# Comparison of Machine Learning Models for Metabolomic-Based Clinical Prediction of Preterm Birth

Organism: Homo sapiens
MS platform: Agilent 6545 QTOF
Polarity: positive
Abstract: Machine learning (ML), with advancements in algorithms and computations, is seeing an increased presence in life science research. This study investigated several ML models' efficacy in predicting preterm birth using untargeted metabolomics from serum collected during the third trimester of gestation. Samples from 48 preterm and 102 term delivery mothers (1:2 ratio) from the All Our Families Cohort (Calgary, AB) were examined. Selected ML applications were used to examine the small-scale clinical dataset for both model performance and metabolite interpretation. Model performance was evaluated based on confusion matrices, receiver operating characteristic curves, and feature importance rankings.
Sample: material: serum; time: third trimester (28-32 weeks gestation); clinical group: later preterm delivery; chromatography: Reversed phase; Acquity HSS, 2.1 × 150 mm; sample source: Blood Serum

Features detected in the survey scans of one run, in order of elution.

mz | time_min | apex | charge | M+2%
178.122 | 0.99 | 7.9e2 | - | -
224.127 | 0.99 | 7.5e2 | - | -
289.088 | 1.00 | 3.5e3 | - | -
138.053 | 1.00 | 1.9e3 | - | -
291.067 | 1.00 | 1.3e3 | - | -
225.123 | 1.00 | 9.8e2 | - | -
102.091 | 1.00 | 8.8e2 | - | -
214.130 | 1.00 | 8.6e2 | - | -
168.063 | 1.00 | 8.2e2 | - | -
228.124 | 1.00 | 7.1e2 | - | -
241.154 | 1.00 | 2.2e3 | - | -
160.097 | 1.00 | 1.8e3 | - | -
178.107 | 1.00 | 1.8e3 | - | -
142.047 | 1.00 | 1.4e3 | - | -
176.102 | 1.00 | 7.5e2 | - | -
141.068 | 1.01 | 2.8e3 | - | -
152.069 | 1.01 | 1.7e3 | - | -
186.112 | 1.01 | 1.6e3 | - | -
216.097 | 1.01 | 1.6e3 | - | -
170.079 | 1.01 | 1.3e3 | - | -
187.058 | 1.02 | 3.5e3 | - | -
240.083 | 1.02 | 3.2e3 | - | -
182.080 | 1.02 | 2.9e3 | - | -
198.073 | 1.02 | 2.2e3 | - | -
156.063 | 1.02 | 1.5e3 | - | -
228.084 | 1.02 | 1.3e3 | - | -
202.108 | 1.02 | 1.3e3 | - | -
205.048 | 1.02 | 9.8e2 | - | -
173.042 | 1.02 | 9.5e2 | - | -
175.048 | 1.02 | 7.2e2 | - | -
199.111 | 1.03 | 5.6e3 | - | -
260.112 | 1.03 | 2.9e3 | 1 | -
150.058 | 1.03 | 2.6e3 | - | -
231.083 | 1.03 | 1.8e3 | 1 | -
110.071 | 1.03 | 1.1e3 | - | -
219.083 | 1.03 | 1.1e3 | - | -
128.070 | 1.03 | 9.8e2 | - | -
90.054 | 1.03 | 8.8e2 | - | -
108.044 | 1.03 | 8.5e2 | - | -
224.089 | 1.03 | 8.5e2 | - | -
219.104 | 1.03 | 8.1e2 | - | -
299.195 | 1.03 | 7.6e2 | - | -
169.035 | 1.03 | 4.7e3 | 1 | -
208.069 | 1.03 | 3.0e3 | - | -
220.117 | 1.03 | 2.7e3 | 1 | -
190.107 | 1.03 | 1.4e3 | - | -
143.081 | 1.03 | 1.4e3 | - | -
127.073 | 1.03 | 1.3e3 | - | -
140.031 | 1.03 | 1.2e3 | - | -
172.097 | 1.03 | 1.2e3 | - | -
242.138 | 1.03 | 8.0e2 | - | -
171.076 | 1.03 | 7.2e2 | - | -
72.081 | 1.04 | 4.3e3 | - | -
127.047 | 1.04 | 3.7e3 | - | -
126.055 | 1.04 | 2.3e3 | - | -
232.117 | 1.04 | 1.7e3 | - | -
262.127 | 1.04 | 1.5e3 | - | -
229.118 | 1.04 | 1.2e3 | - | -
70.065 | 1.04 | 1.2e3 | - | -
209.101 | 1.04 | 1.1e3 | - | -
153.065 | 1.04 | 9.4e2 | - | -
129.065 | 1.04 | 9.2e2 | - | -
212.090 | 1.04 | 8.4e2 | - | -
217.068 | 1.04 | 1.4e3 | - | -
223.082 | 1.04 | 1.3e3 | - | -
146.081 | 1.04 | 8.3e2 | - | -
187.108 | 1.04 | 8.1e2 | - | -
249.036 | 1.04 | 7.7e2 | - | -
130.049 | 1.05 | 4.5e3 | - | -
206.102 | 1.05 | 9.5e2 | - | -
203.088 | 1.05 | 7.2e2 | - | -
205.067 | 1.06 | 1.2e3 | - | -
192.086 | 1.06 | 2.2e3 | - | -
294.153 | 1.06 | 1.0e3 | - | -
184.058 | 1.06 | 8.2e2 | - | -
86.096 | 1.07 | 2.4e3 | 1 | -
213.036 | 1.07 | 1.4e3 | - | -
229.067 | 1.11 | 5.3e3 | - | -
154.047 | 1.11 | 3.1e3 | - | -
104.070 | 1.12 | 8.7e2 | - | -
100.075 | 1.14 | 8.3e2 | - | -
249.107 | 1.14 | 8.0e2 | - | -
215.052 | 1.14 | 3.4e3 | - | -
98.984 | 1.14 | 2.1e3 | - | -
261.021 | 1.15 | 2.4e3 | - | -
134.081 | 1.15 | 9.4e2 | - | -
89.071 | 1.15 | 1.8e3 | - | -
224.936 | 1.15 | 8.7e2 | - | -
223.048 | 1.16 | 1.8e3 | - | -
172.956 | 1.16 | 8.3e2 | - | -
182.950 | 1.17 | 1.4e3 | - | -
209.060 | 1.18 | 3.0e3 | - | -
238.013 | 1.18 | 2.8e3 | - | -
131.929 | 1.18 | 1.9e3 | - | -
113.030 | 1.18 | 1.6e3 | - | -
202.059 | 1.18 | 9.4e2 | - | -
194.556 | 1.18 | 9.3e2 | - | -
156.036 | 1.19 | 2.3e3 | 2 | -
94.017 | 1.19 | 1.1e3 | - | -
157.083 | 1.19 | 7.9e2 | - | -
103.022 | 1.19 | 4.9e3 | - | -
112.530 | 1.20 | 5.2e3 | - | -
188.000 | 1.20 | 2.1e3 | - | -
114.024 | 1.20 | 1.9e3 | - | -
193.997 | 1.20 | 1.7e3 | - | -
166.084 | 1.21 | 3.1e3 | - | -
120.014 | 1.21 | 1.0e3 | - | -
85.498 | 1.21 | 9.6e2 | - | -
81.009 | 1.22 | 2.1e3 | - | -
104.039 | 1.22 | 1.6e3 | - | -
88.018 | 1.22 | 8.0e2 | - | -
161.030 | 1.22 | 7.2e2 | - | -
66.004 | 1.22 | 2.8e3 | - | -
94.504 | 1.22 | 1.5e3 | - | -
158.962 | 1.22 | 1.1e3 | - | -
147.030 | 1.22 | 7.4e2 | - | -
132.987 | 1.23 | 2.1e3 | - | -
158.046 | 1.23 | 1.8e3 | - | -
136.048 | 1.23 | 1.5e3 | - | -
311.064 | 1.23 | 9.5e2 | - | -
191.971 | 1.23 | 8.7e2 | - | -
192.979 | 1.24 | 4.7e3 | - | -
89.506 | 1.24 | 2.0e3 | - | -
286.043 | 1.24 | 1.6e3 | - | -
86.517 | 1.24 | 1.5e3 | - | -
132.003 | 1.24 | 1.1e3 | - | -
137.019 | 1.24 | 1.1e3 | - | -
128.951 | 1.24 | 7.3e2 | - | -
313.079 | 1.25 | 1.9e3 | - | -
270.106 | 1.25 | 1.2e3 | - | -
221.032 | 1.25 | 3.6e3 | - | -
126.053 | 1.25 | 2.0e3 | - | -
156.063 | 1.25 | 1.8e3 | - | -
196.042 | 1.25 | 1.6e3 | - | -
140.031 | 1.25 | 1.6e3 | - | -
126.026 | 1.25 | 1.2e3 | - | -
391.075 | 1.25 | 1.0e3 | - | -
175.048 | 1.25 | 7.8e2 | - | -
111.020 | 1.25 | 7.3e2 | - | -
149.046 | 1.25 | 7.3e2 | - | -
214.068 | 1.26 | 5.4e3 | - | -
299.028 | 1.26 | 2.6e3 | - | -
219.083 | 1.26 | 2.5e3 | - | -
291.067 | 1.26 | 2.4e3 | 1 | -
318.078 | 1.26 | 1.2e3 | - | -
212.089 | 1.26 | 1.0e3 | - | -
315.001 | 1.26 | 1.0e3 | - | -
303.030 | 1.26 | 7.1e2 | - | -
231.083 | 1.26 | 4.8e3 | 1 | -
205.067 | 1.26 | 4.7e3 | - | -
172.040 | 1.26 | 2.8e3 | - | -
204.123 | 1.26 | 2.3e3 | - | -
299.195 | 1.26 | 2.1e3 | 1 | -
284.169 | 1.26 | 1.8e3 | - | -
187.108 | 1.26 | 1.6e3 | - | -
154.085 | 1.26 | 1.6e3 | - | -
219.099 | 1.26 | 1.5e3 | - | -
240.083 | 1.26 | 1.5e3 | - | -
227.138 | 1.26 | 1.2e3 | - | -
236.112 | 1.26 | 1.2e3 | - | -
230.063 | 1.26 | 1.1e3 | - | -
146.117 | 1.26 | 9.4e2 | - | -
273.093 | 1.26 | 9.4e2 | - | -
337.061 | 1.26 | 9.4e2 | - | -
190.143 | 1.26 | 9.4e2 | - | -
212.999 | 1.26 | 8.6e2 | - | -
144.065 | 1.26 | 8.4e2 | - | -
196.096 | 1.26 | 8.3e2 | - | -
224.089 | 1.26 | 8.0e2 | - | -
167.089 | 1.26 | 7.7e2 | - | -
157.097 | 1.26 | 7.7e2 | - | -
263.109 | 1.26 | 7.5e2 | - | -
297.179 | 1.26 | 7.4e2 | - | -
226.045 | 1.26 | 7.3e2 | - | -
199.113 | 1.27 | 5.6e3 | - | -
213.123 | 1.27 | 5.6e3 | - | -
202.107 | 1.27 | 5.6e3 | 1 | -
216.097 | 1.27 | 4.8e3 | 1 | -
95.048 | 1.27 | 4.6e3 | - | -
208.153 | 1.27 | 3.7e3 | 1 | -
186.112 | 1.27 | 3.7e3 | - | -
146.082 | 1.27 | 3.6e3 | - | -
234.097 | 1.27 | 3.5e3 | 1 | -
138.090 | 1.27 | 3.3e3 | - | -
104.052 | 1.27 | 3.2e3 | - | -
302.120 | 1.27 | 3.1e3 | 1 | -
152.069 | 1.27 | 3.1e3 | - | -
148.096 | 1.27 | 3.0e3 | - | -
172.096 | 1.27 | 2.7e3 | - | -
158.117 | 1.27 | 2.7e3 | - | -
127.048 | 1.27 | 2.6e3 | - | -
110.070 | 1.27 | 2.6e3 | - | -
174.150 | 1.27 | 2.4e3 | - | -
198.112 | 1.27 | 2.3e3 | - | -
176.091 | 1.27 | 2.3e3 | - | -
191.020 | 1.27 | 2.3e3 | - | -
128.070 | 1.27 | 2.1e3 | - | -
242.100 | 1.27 | 2.0e3 | - | -
248.112 | 1.27 | 1.9e3 | - | -
216.122 | 1.27 | 1.8e3 | - | -
246.097 | 1.27 | 1.7e3 | - | -
312.110 | 1.27 | 1.7e3 | - | -
200.102 | 1.27 | 1.7e3 | - | -
206.102 | 1.27 | 1.6e3 | - | -
156.101 | 1.27 | 1.6e3 | - | -
152.031 | 1.27 | 1.5e3 | - | -
184.058 | 1.27 | 1.4e3 | - | -
228.122 | 1.27 | 1.4e3 | - | -
305.083 | 1.27 | 1.3e3 | - | -
208.067 | 1.27 | 1.3e3 | - | -
126.065 | 1.27 | 1.3e3 | - | -
275.122 | 1.27 | 1.3e3 | - | -
251.043 | 1.27 | 1.2e3 | - | -
405.024 | 1.27 | 1.2e3 | - | -
227.102 | 1.27 | 1.2e3 | - | -
293.169 | 1.27 | 1.1e3 | - | -
318.118 | 1.27 | 1.1e3 | - | -
230.112 | 1.27 | 1.1e3 | - | -
209.089 | 1.27 | 1.1e3 | - | -
155.081 | 1.27 | 1.1e3 | - | -
288.144 | 1.27 | 1.0e3 | - | -
174.077 | 1.27 | 1.0e3 | - | -
201.123 | 1.27 | 1.0e3 | - | -
219.017 | 1.27 | 9.8e2 | - | -
211.068 | 1.27 | 9.2e2 | - | -
245.150 | 1.27 | 8.9e2 | - | -
231.047 | 1.27 | 8.5e2 | - | -
176.127 | 1.27 | 8.1e2 | - | -
217.125 | 1.27 | 7.8e2 | - | -
128.106 | 1.27 | 7.8e2 | - | -
103.054 | 1.27 | 7.8e2 | - | -
287.649 | 1.27 | 7.8e2 | - | -
171.112 | 1.27 | 7.7e2 | - | -
102.127 | 1.27 | 7.6e2 | - | -
328.221 | 1.27 | 7.3e2 | - | -
359.043 | 1.27 | 7.1e2 | - | -
214.142 | 1.27 | 7.1e2 | - | -
156.076 | 1.27 | 7.0e2 | - | -
130.159 | 1.27 | 5.0e3 | 1 | -
188.128 | 1.27 | 4.8e3 | - | -
344.132 | 1.27 | 4.5e3 | 1 | -
110.059 | 1.27 | 3.3e3 | - | -
153.064 | 1.27 | 3.2e3 | - | -
160.106 | 1.27 | 2.8e3 | - | -
236.998 | 1.27 | 2.6e3 | - | -
204.063 | 1.27 | 2.5e3 | - | -
259.128 | 1.27 | 2.3e3 | - | -
244.126 | 1.27 | 2.0e3 | - | -
153.040 | 1.27 | 1.9e3 | - | -
172.133 | 1.27 | 1.9e3 | - | -
241.153 | 1.27 | 1.8e3 | 1 | -
147.076 | 1.27 | 1.6e3 | - | -
210.112 | 1.27 | 1.5e3 | - | -
102.055 | 1.27 | 1.5e3 | - | -
139.050 | 1.27 | 1.5e3 | - | -
206.138 | 1.27 | 1.4e3 | - | -
125.072 | 1.27 | 1.4e3 | - | -
234.132 | 1.27 | 1.3e3 | - | -
203.138 | 1.27 | 1.3e3 | - | -
246.133 | 1.27 | 1.3e3 | - | -
114.054 | 1.27 | 1.3e3 | - | -
315.190 | 1.27 | 1.2e3 | - | -
95.024 | 1.27 | 1.2e3 | - | -
200.125 | 1.27 | 1.2e3 | - | -
326.122 | 1.27 | 1.2e3 | - | -
233.099 | 1.27 | 1.2e3 | - | -
84.044 | 1.27 | 1.1e3 | - | -
190.053 | 1.27 | 1.0e3 | - | -
230.137 | 1.27 | 1.0e3 | - | -
267.057 | 1.27 | 1.0e3 | - | -
184.107 | 1.27 | 9.7e2 | - | -
158.092 | 1.27 | 9.4e2 | - | -
104.070 | 1.27 | 9.1e2 | - | -
264.107 | 1.27 | 8.8e2 | - | -
170.079 | 1.27 | 8.7e2 | - | -
116.106 | 1.27 | 7.8e2 | - | -
117.054 | 1.27 | 7.5e2 | - | -
162.075 | 1.27 | 7.5e2 | - | -
155.127 | 1.27 | 7.4e2 | - | -
155.043 | 1.27 | 7.2e2 | - | -
357.164 | 1.27 | 7.1e2 | - | -
231.138 | 1.27 | 7.0e2 | - | -
180.101 | 1.28 | 4.8e3 | - | -
174.991 | 1.28 | 1.7e3 | - | -
100.075 | 1.28 | 1.2e3 | - | -
226.106 | 1.28 | 1.2e3 | - | -
247.078 | 1.28 | 1.2e3 | - | -
233.117 | 1.28 | 1.0e3 | - | -
250.127 | 1.28 | 8.5e2 | - | -
181.101 | 1.28 | 7.2e2 | - | -
94.040 | 1.28 | 7.2e2 | - | -
119.036 | 1.29 | 2.6e3 | - | -
111.053 | 1.29 | 1.8e3 | - | -
323.027 | 1.29 | 1.3e3 | - | -
199.076 | 1.29 | 8.6e2 | - | -
225.122 | 1.29 | 8.2e2 | - | -
124.507 | 1.29 | 7.4e2 | - | -
139.074 | 1.29 | 1.5e3 | - | -
316.136 | 1.29 | 1.4e3 | - | -
261.093 | 1.29 | 1.3e3 | - | -
72.044 | 1.29 | 7.9e2 | - | -
154.047 | 1.30 | 5.1e3 | 1 | -
217.067 | 1.30 | 4.0e3 | - | -
143.032 | 1.30 | 2.5e3 | - | -
170.091 | 1.30 | 1.1e3 | - | -
242.138 | 1.30 | 9.4e2 | - | -
245.099 | 1.30 | 2.6e3 | - | -
162.018 | 1.30 | 1.9e3 | - | -
176.030 | 1.30 | 1.2e3 | - | -
181.047 | 1.30 | 1.0e3 | - | -
326.991 | 1.30 | 8.1e2 | - | -
254.099 | 1.30 | 7.7e2 | - | -
176.549 | 1.30 | 7.6e2 | - | -
259.009 | 1.31 | 7.8e2 | - | -
110.975 | 1.31 | 7.4e2 | - | -
170.012 | 1.31 | 8.8e2 | - | -
193.973 | 1.32 | 1.6e3 | - | -
244.993 | 1.32 | 5.9e3 | - | -
234.999 | 1.32 | 1.2e3 | - | -
188.060 | 1.32 | 7.0e2 | - | -
138.053 | 1.33 | 3.1e3 | - | -
357.006 | 1.33 | 1.2e3 | - | -
159.027 | 1.34 | 3.1e3 | - | -
337.040 | 1.34 | 3.8e3 | 1 | -
260.965 | 1.34 | 8.2e2 | - | -
174.122 | 1.37 | 9.8e2 | - | -
229.067 | 1.38 | 3.3e3 | - | -
215.069 | 1.38 | 2.2e3 | - | -
259.024 | 1.38 | 1.1e3 | - | -
157.141 | 1.38 | 8.1e2 | - | -
200.089 | 1.38 | 3.0e3 | 1 | -
112.530 | 1.38 | 2.3e3 | - | -
216.048 | 1.40 | 1.4e3 | - | -
114.024 | 1.40 | 8.0e2 | - | -
269.053 | 1.42 | 2.7e3 | 1 | -
191.971 | 1.44 | 8.8e2 | - | -
88.932 | 1.46 | 1.1e3 | - | -
64.977 | 1.46 | 7.5e2 | - | -
286.043 | 1.47 | 1.0e3 | - | -
102.012 | 1.48 | 7.5e2 | - | -
188.000 | 1.48 | 1.6e3 | - | -
137.019 | 1.48 | 1.1e3 | - | -
379.050 | 1.48 | 7.3e2 | - | -
86.517 | 1.49 | 2.6e3 | - | -
94.503 | 1.49 | 1.1e3 | - | -
133.033 | 1.50 | 5.7e3 | - | -
172.059 | 1.50 | 2.1e3 | - | -
117.054 | 1.50 | 1.3e3 | - | -
163.016 | 1.50 | 9.5e2 | - | -
219.017 | 1.50 | 1.1e3 | - | -
224.127 | 1.51 | 1.4e3 | - | -
228.084 | 1.53 | 2.6e3 | - | -
249.028 | 1.53 | 1.3e3 | - | -
162.997 | 1.53 | 8.1e2 | - | -
175.059 | 1.53 | 7.9e2 | - | -
143.118 | 1.53 | 7.8e2 | - | -
215.088 | 1.55 | 5.7e3 | 1 | -
327.190 | 1.55 | 1.4e3 | - | -
176.029 | 1.55 | 1.1e3 | - | -
243.083 | 1.55 | 4.4e3 | - | -
137.045 | 1.56 | 2.3e3 | - | -
213.123 | 1.56 | 1.8e3 | - | -
316.135 | 1.56 | 2.1e3 | - | -
250.104 | 1.57 | 1.7e3 | - | -
291.069 | 1.57 | 4.4e3 | 1 | -
152.031 | 1.57 | 8.9e2 | - | -
196.096 | 1.57 | 7.7e2 | - | -
176.066 | 1.58 | 4.4e3 | 1 | -
154.083 | 1.58 | 1.8e3 | - | -
262.096 | 1.58 | 1.2e3 | - | -
280.090 | 1.58 | 8.0e2 | - | -
191.023 | 1.58 | 7.3e2 | - | -
128.070 | 1.59 | 5.4e3 | 1 | -
109.076 | 1.60 | 3.1e3 | - | -
163.047 | 1.61 | 2.5e3 | - | -
145.032 | 1.61 | 1.7e3 | - | -
162.058 | 1.61 | 1.2e3 | - | -
100.075 | 1.62 | 7.6e2 | - | -
261.093 | 1.63 | 3.6e3 | - | -
234.133 | 1.63 | 1.6e3 | - | -
98.059 | 1.63 | 1.0e3 | - | -
212.088 | 1.66 | 4.9e3 | 1 | -
260.112 | 1.66 | 1.6e3 | - | -
155.118 | 1.66 | 1.5e3 | - | -
242.099 | 1.67 | 8.0e2 | - | -
252.089 | 1.67 | 8.7e2 | - | -
167.079 | 1.68 | 8.6e2 | - | -
124.075 | 1.68 | 1.6e3 | - | -
186.055 | 1.68 | 1.0e3 | - | -
183.062 | 1.69 | 7.0e2 | - | -
229.154 | 1.69 | 5.6e3 | 1 | -
251.136 | 1.69 | 1.2e3 | - | -
251.020 | 1.70 | 7.6e2 | - | -
241.067 | 1.71 | 1.1e3 | - | -
150.052 | 1.72 | 2.7e3 | - | -
203.088 | 1.72 | 1.5e3 | - | -
97.969 | 1.72 | 1.1e3 | - | -
153.065 | 1.73 | 2.7e3 | - | -
88.076 | 1.73 | 1.7e3 | - | -
146.117 | 1.73 | 8.7e2 | - | -
